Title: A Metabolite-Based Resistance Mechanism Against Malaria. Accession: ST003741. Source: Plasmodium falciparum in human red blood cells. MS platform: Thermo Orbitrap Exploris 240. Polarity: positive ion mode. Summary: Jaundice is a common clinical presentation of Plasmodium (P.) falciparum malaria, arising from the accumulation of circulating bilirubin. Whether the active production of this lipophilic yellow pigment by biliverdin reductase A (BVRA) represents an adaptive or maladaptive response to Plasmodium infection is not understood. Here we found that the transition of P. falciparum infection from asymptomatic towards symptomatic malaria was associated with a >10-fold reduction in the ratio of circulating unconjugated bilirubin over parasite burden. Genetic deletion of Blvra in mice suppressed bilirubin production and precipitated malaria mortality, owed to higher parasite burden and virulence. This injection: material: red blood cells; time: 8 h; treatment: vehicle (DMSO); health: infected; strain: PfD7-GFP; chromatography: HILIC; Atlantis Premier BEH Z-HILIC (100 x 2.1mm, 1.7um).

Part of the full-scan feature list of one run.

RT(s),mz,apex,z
949,88.5562,1.9e5,-
949,836.0214,1.8e5,-
949,308.0905,1.8e5,-
949,802.1549,1.7e5,-
949,896.4670,1.7e5,-
949,875.4533,1.7e5,-
949,93.4574,1.4e5,-
950,893.0570,6.1e5,-
950,779.6087,4.8e5,-
950,888.0557,4.7e5,-
950,850.3358,4.6e5,-
950,846.8871,4.6e5,-
950,796.0527,4.2e5,-
950,857.2680,4.2e5,2
950,723.3357,4.2e5,-
950,885.6332,4.2e5,-
950,857.5686,4.1e5,-
950,721.0963,3.8e5,3
950,797.6843,3.8e5,-
950,307.0828,3.7e5,-
950,882.4646,3.4e5,-
950,894.2907,3.3e5,-
950,888.8794,3.0e5,-
950,714.6416,2.9e5,-
950,844.8321,2.8e5,-
950,802.3667,2.6e5,-
950,896.5256,2.6e5,-
950,892.7036,2.4e5,1
950,93.4636,2.3e5,-
950,885.6878,2.2e5,-
950,88.5621,2.2e5,-
950,98.9875,2.0e5,-
950,98.9548,1.7e5,-
950,88.5504,1.7e5,-
951,796.7376,5.3e5,1
951,891.7634,4.6e5,-
951,857.4687,4.5e5,-
951,794.8937,4.1e5,-
951,850.3919,4.0e5,-
951,858.1692,3.5e5,-
